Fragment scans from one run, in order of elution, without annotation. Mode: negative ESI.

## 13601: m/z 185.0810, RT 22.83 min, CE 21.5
strong (>30%): 140.8988 141.0910 156.8938 185.0810
medium (5-30%): 59.0123 123.0804 125.0958 128.1139 167.0707

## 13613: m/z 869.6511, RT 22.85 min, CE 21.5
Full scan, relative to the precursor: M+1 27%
strong (>30%): 93.8856 158.9744 163.0327 289.2544 442.4053 507.1045 798.7145 823.4682 869.6404
medium (5-30%): 68.0746 161.1290

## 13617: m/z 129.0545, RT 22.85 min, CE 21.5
strong (>30%): 85.0278 99.9241 101.0229 129.0540
medium (5-30%): 84.9373 115.0981

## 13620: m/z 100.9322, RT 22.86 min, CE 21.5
strong (>30%): 99.9244 100.9246 100.9322
weak (<5%): 100.9597 100.9665 101.0232

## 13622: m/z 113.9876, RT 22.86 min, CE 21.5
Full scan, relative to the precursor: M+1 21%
strong (>30%): 68.9942 69.9976
medium (5-30%): 59.0486 70.8915 97.9298 113.9876
weak (<5%): 70.8958

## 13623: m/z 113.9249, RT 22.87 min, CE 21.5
strong (>30%): 68.9943 69.9976 113.9249
medium (5-30%): 97.9299

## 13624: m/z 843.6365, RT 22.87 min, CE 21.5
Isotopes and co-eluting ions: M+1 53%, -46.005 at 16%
strong (>30%): 115.9194 158.9744
medium (5-30%): 100.9322 116.9195 159.9747 163.0323 165.0283
weak (<5%): 279.2327

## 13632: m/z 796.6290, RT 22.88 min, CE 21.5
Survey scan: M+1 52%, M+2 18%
strong (>30%): 112.9842
medium (5-30%): 68.9943
weak (<5%): 70.9669

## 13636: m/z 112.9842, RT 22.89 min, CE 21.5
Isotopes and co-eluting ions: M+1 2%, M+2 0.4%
strong (>30%): 68.9942
medium (5-30%): 112.9842

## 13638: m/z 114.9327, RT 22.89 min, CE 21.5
strong (>30%): 99.9243 114.9327
medium (5-30%): 68.9942 69.9896 97.9299
weak (<5%): 59.0122

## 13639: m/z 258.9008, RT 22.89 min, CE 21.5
strong (>30%): 200.8582
medium (5-30%): 99.9243

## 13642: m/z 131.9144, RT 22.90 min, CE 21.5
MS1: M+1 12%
strong (>30%): 115.9194
medium (5-30%): 99.9243 100.9322

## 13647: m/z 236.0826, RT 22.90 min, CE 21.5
strong (>30%): 176.0243 178.0402
medium (5-30%): 91.9302 103.9187 109.1440 159.0248 160.8862 174.0089 190.9295 193.1660 203.9409 204.9403 233.1545 236.0831

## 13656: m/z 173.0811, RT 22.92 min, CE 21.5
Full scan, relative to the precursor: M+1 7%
strong (>30%): 111.0802 173.0810
medium (5-30%): 59.0123 129.0907 129.8780
weak (<5%): 99.9242 112.0837 116.9269 127.1113 129.0541 129.9351 152.1704 155.0706

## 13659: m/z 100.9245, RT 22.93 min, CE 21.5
strong (>30%): 100.9246
weak (<5%): 57.0330

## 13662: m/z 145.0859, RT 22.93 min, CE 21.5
strong (>30%): 100.9322 115.9194
medium (5-30%): 83.0485 99.9244 101.0593 101.9323 116.9196 145.0858
weak (<5%): 70.9125 99.0802 116.9273

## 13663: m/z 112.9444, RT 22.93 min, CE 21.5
strong (>30%): 68.9942

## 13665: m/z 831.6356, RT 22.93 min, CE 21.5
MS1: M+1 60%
strong (>30%): 739.5516
medium (5-30%): 266.1548 349.7859 694.3735

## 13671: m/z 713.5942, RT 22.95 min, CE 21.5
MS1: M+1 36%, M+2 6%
strong (>30%): 667.6364
medium (5-30%): 82.0654 219.2121 391.6850 626.5069

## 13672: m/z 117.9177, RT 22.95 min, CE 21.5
strong (>30%): 99.9243 117.9179
medium (5-30%): 100.9245
weak (<5%): 70.9976 101.9227

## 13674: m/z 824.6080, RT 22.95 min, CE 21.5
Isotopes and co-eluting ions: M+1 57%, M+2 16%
strong (>30%): 115.9193 158.9745
medium (5-30%): 100.9321
weak (<5%): 277.2175

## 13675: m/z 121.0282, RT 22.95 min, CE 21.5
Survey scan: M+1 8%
strong (>30%): 121.0282
medium (5-30%): 94.0285
weak (<5%): 54.9008 98.0429

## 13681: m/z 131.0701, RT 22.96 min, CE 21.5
strong (>30%): 87.0437 99.9244 113.9250 131.0699
medium (5-30%): 62.9665 69.0331 85.0644

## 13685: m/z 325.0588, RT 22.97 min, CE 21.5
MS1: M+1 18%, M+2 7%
strong (>30%): 325.0588
medium (5-30%): 162.0247 163.0326
weak (<5%): 52.0771 91.0232 307.2209

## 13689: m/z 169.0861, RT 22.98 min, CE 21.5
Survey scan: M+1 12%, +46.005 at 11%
strong (>30%): 125.0959 169.0860
medium (5-30%): 71.0485 97.0643 125.0594
weak (<5%): 69.0330 80.0768

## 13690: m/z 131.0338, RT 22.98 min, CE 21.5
strong (>30%): 87.0436 99.9244 113.9248
medium (5-30%): 59.0120 76.8711 85.0641 98.9376 113.0228 131.0338

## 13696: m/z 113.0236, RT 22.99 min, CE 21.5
strong (>30%): 68.9942

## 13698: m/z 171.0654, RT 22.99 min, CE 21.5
strong (>30%): 127.0751 171.0652
medium (5-30%): 68.0761 111.0802 127.1120 153.0919

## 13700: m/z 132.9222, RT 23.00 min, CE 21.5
strong (>30%): 115.9194
medium (5-30%): 100.9321 132.9222
weak (<5%): 116.9195

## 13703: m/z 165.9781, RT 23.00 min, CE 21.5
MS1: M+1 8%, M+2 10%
strong (>30%): 165.9780
weak (<5%): 57.9744 134.0056

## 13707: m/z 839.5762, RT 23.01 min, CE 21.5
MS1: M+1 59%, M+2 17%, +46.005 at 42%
strong (>30%): 163.0325
medium (5-30%): 545.2845 839.5745

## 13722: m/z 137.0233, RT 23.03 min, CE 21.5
strong (>30%): 93.0331 137.0232
medium (5-30%): 108.0204

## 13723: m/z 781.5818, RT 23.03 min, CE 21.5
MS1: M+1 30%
strong (>30%): 112.9843
medium (5-30%): 68.9942
weak (<5%): 71.0309

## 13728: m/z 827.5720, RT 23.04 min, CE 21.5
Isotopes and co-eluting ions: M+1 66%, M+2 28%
strong (>30%): 68.9409 115.9194 158.9745
medium (5-30%): 68.9366 100.9321

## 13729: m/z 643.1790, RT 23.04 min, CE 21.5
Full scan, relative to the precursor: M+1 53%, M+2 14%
strong (>30%): 115.9193 158.9745
medium (5-30%): 100.9322
weak (<5%): 56.9798 236.7660 248.1628 300.1249 332.0238 408.8495

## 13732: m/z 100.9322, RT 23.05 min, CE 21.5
strong (>30%): 100.9322
weak (<5%): 83.9292

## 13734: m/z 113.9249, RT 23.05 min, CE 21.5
strong (>30%): 68.9942 69.9976 113.9249
medium (5-30%): 97.9298
weak (<5%): 59.0487

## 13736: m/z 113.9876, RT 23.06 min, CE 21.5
strong (>30%): 68.9943 69.9976
medium (5-30%): 59.0487 97.9297 113.9877

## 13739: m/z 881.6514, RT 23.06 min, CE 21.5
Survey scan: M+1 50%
strong (>30%): 163.0332 239.9178 449.1875 476.9301

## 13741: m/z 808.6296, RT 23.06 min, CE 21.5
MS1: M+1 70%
strong (>30%): 112.9842
medium (5-30%): 68.9943

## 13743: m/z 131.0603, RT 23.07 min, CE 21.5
strong (>30%): 68.9771 68.9813 113.9248 131.0604
medium (5-30%): 85.0645 87.0437 99.9244
weak (<5%): 98.9378 113.0230 114.9967

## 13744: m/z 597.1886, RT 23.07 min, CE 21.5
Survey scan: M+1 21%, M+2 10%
strong (>30%): 115.9193 158.9746
medium (5-30%): 54.0790 100.9322 112.9842 414.6900
weak (<5%): 61.0210 149.8349

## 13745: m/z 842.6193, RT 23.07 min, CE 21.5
strong (>30%): 115.9193 158.9744
medium (5-30%): 100.9321 163.0325 165.0283
weak (<5%): 164.0369 219.2215 361.9827 618.5388 674.6861 730.1941 778.8315 810.4785 840.1320

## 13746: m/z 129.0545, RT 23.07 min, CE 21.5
strong (>30%): 85.0279 99.9241 101.0229 129.0542
medium (5-30%): 50.9537 84.9370

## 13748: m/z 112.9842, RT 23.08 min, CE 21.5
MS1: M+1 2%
strong (>30%): 68.9943
medium (5-30%): 112.9842

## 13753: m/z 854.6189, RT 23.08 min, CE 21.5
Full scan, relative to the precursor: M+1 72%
strong (>30%): 115.9194 158.9745 279.2332
medium (5-30%): 70.0562 100.9323 367.3584 592.4382
weak (<5%): 163.0324

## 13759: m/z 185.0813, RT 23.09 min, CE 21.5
strong (>30%): 140.8988 141.0910 156.8940 185.0814
medium (5-30%): 59.0124 97.0640 123.0798 125.0960 142.0942
weak (<5%): 73.9128

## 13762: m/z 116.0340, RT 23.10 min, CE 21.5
strong (>30%): 99.9243
weak (<5%): 73.0279

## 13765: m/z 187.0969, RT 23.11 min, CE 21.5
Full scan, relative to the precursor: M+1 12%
strong (>30%): 125.0959 187.0969
medium (5-30%): 142.8972 143.8979 158.8920 159.8928
weak (<5%): 99.9244 126.0993 143.0700 143.1068 169.0859

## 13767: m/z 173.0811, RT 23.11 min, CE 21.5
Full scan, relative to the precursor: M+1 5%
strong (>30%): 111.0802 173.0810
medium (5-30%): 99.9244
weak (<5%): 59.0123 111.0434 112.0832 115.9198 116.9272 127.1113 129.0547 129.0907 129.8770 131.0821 155.8854

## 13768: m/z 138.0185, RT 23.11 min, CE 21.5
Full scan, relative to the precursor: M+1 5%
strong (>30%): 138.0184
medium (5-30%): 108.0202
weak (<5%): 94.0284 111.0070

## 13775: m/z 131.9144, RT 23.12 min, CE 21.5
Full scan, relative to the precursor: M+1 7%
strong (>30%): 115.9194
medium (5-30%): 99.9241 100.9321

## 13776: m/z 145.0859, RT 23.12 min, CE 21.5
strong (>30%): 100.9322 115.9194
medium (5-30%): 83.0488 99.9244 101.0593 101.9326 116.9196 145.0859
weak (<5%): 99.0801 116.9274

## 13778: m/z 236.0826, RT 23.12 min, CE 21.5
strong (>30%): 174.0084 176.0244 178.0398 236.0827
medium (5-30%): 54.0564 91.9299 103.9187 145.9301 146.9375 169.9247 203.9402

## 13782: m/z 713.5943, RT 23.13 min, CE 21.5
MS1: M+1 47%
strong (>30%): 66.0647 165.0629 173.9383 478.8216 667.6465

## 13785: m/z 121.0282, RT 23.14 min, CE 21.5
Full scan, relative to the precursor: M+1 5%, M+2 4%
strong (>30%): 121.0282
medium (5-30%): 70.1856
weak (<5%): 60.5568 70.1815 70.9205 94.0284

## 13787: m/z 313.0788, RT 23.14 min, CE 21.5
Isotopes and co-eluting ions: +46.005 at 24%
strong (>30%): 75.0072 91.0206
medium (5-30%): 255.2329
weak (<5%): 53.9558 297.0474

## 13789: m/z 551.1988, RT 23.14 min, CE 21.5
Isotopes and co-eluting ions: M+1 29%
strong (>30%): 112.9843
medium (5-30%): 68.9943

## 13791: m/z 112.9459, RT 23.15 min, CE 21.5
strong (>30%): 68.9943

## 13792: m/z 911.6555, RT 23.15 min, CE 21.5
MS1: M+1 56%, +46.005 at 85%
strong (>30%): 287.1224 911.6555
medium (5-30%): 70.0480 163.0326 645.3970 673.4293
weak (<5%): 70.0523 147.0555 166.0194 401.7405 456.8123 543.6259 883.6559

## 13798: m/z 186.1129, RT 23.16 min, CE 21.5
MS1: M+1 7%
strong (>30%): 125.0959 186.1127
medium (5-30%): 142.8972 158.8923
weak (<5%): 59.0123 97.0642 142.0948 143.0703

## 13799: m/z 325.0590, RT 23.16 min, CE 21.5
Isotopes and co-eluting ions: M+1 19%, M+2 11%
strong (>30%): 325.0587
medium (5-30%): 162.0248 163.0328
weak (<5%): 53.9955 55.0550 76.9884 97.0379 127.9157 161.0165 197.1068 219.2649 283.1931 307.1899 319.7621

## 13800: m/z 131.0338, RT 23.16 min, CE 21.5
strong (>30%): 85.0643 87.0436 99.9242 113.9250 131.0338
medium (5-30%): 85.0275 104.0784 113.0228

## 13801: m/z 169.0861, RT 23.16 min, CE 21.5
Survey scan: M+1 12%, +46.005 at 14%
strong (>30%): 125.0959 169.0860
medium (5-30%): 71.0486 97.0644 125.0593
weak (<5%): 123.0796

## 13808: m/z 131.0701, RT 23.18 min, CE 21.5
strong (>30%): 85.0645 87.0437 99.9242 113.9249 131.0701
medium (5-30%): 69.0329 98.9384

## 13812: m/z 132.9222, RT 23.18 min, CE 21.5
strong (>30%): 115.9194
medium (5-30%): 100.9321 132.9222
weak (<5%): 116.9195

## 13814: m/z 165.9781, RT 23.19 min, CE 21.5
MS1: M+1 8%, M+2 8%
strong (>30%): 165.9781
weak (<5%): 57.9743 134.0058

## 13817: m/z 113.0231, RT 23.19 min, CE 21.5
strong (>30%): 68.9943

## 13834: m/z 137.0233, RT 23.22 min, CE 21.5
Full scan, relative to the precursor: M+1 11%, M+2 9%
strong (>30%): 93.0332 137.0233
medium (5-30%): 101.9989 108.0206 120.9388

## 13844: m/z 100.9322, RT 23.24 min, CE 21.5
strong (>30%): 99.9243 100.9246 100.9321
weak (<5%): 100.9011 100.9589 100.9660 101.0230

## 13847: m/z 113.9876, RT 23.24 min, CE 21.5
strong (>30%): 68.9942 69.9976
medium (5-30%): 70.8911 97.9300 113.9878
weak (<5%): 70.8952

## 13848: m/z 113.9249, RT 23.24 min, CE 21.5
strong (>30%): 68.9943 69.9976 113.9249
medium (5-30%): 97.9300
weak (<5%): 57.0330 59.0487

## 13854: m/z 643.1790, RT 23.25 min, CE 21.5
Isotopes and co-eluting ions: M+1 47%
strong (>30%): 115.9193 158.9745
medium (5-30%): 100.9323
weak (<5%): 69.9020 174.9426 614.8356

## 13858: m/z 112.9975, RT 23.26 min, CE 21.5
strong (>30%): 68.9943

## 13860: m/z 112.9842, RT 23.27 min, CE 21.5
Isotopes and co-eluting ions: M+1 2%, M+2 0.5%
strong (>30%): 68.9943
medium (5-30%): 112.9843

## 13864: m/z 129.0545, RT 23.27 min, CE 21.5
strong (>30%): 85.0282 99.9243 101.0230 129.0544
medium (5-30%): 66.0945 69.0482 84.9373 99.0655 103.9652

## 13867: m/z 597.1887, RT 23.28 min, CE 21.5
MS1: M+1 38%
strong (>30%): 115.9195 158.9744
medium (5-30%): 100.9321 112.9842
weak (<5%): 87.0420 135.0797 183.9671 198.2053 348.1984 430.7931

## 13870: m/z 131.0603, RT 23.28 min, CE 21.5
strong (>30%): 87.0437 113.9249 131.0601
medium (5-30%): 85.0643 99.9243
weak (<5%): 98.9382 99.1179 103.9762

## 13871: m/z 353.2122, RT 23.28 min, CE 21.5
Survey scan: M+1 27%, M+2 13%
strong (>30%): 353.2123
weak (<5%): 160.8632 203.1303

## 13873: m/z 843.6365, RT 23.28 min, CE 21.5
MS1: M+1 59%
strong (>30%): 70.4880
medium (5-30%): 67.1012 108.9451 133.3506 162.2496 174.9742 184.7713 618.3046

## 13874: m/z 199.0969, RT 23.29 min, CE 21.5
strong (>30%): 110.9417 155.1067 156.8938 166.8903 199.0967
medium (5-30%): 52.8983 69.9725 96.9245 104.9945 122.9220 137.0961 155.0701 182.8607

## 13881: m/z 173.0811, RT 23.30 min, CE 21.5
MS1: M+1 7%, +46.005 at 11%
strong (>30%): 111.0802 173.0811
medium (5-30%): 99.9241 115.9192 116.9272 129.8780
weak (<5%): 59.0124 100.9324 111.0442 112.0839 115.0386 127.1115 129.0538 129.0909

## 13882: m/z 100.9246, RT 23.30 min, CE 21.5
strong (>30%): 99.9243 100.9246 100.9322
weak (<5%): 100.9017 100.9658 101.0233

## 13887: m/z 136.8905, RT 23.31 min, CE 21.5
strong (>30%): 93.0331 136.8906
weak (<5%): 65.0218 69.9031 80.1113

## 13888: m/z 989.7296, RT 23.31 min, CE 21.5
strong (>30%): 989.7297
medium (5-30%): 109.9739 241.2174 255.2327 733.4898
weak (<5%): 237.1558 277.2174 281.0415 363.8208 406.3330 729.5160 747.5095

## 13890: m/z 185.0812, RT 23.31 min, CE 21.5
strong (>30%): 140.8988 141.0909 156.8938 185.0812
medium (5-30%): 123.0797 125.0959
weak (<5%): 59.0123 95.1178 116.9044 132.0203 140.9194 142.0941

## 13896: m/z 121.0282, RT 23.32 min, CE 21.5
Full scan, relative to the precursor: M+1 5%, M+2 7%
strong (>30%): 121.0282
medium (5-30%): 94.0285
weak (<5%): 50.0331

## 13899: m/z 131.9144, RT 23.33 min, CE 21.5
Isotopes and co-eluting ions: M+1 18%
strong (>30%): 115.9194
medium (5-30%): 99.9244 100.9322

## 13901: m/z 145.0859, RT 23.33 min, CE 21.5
strong (>30%): 100.9322 115.9194
medium (5-30%): 101.0593 116.9195
weak (<5%): 83.0487 99.9241 101.9324 116.9273 145.0860

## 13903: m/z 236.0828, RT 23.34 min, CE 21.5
strong (>30%): 176.0241 178.0401
medium (5-30%): 58.9894 91.9298 103.9187 133.9766 145.9292 166.9497 174.0082 203.9408 204.9398 236.0857

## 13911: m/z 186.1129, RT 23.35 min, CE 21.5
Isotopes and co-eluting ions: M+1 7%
strong (>30%): 125.0959 186.1127
medium (5-30%): 142.8973 158.8922
weak (<5%): 141.9044 142.0943

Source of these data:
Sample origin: Solanum lycopersicum
Instrument: Thermo Q Exactive Plus Orbitrap
Method: C30 reversed phase, negative mode
Treatment: control (no waterlogging)
Strain: Moneymaker
Extract: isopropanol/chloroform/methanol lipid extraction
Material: roots
Data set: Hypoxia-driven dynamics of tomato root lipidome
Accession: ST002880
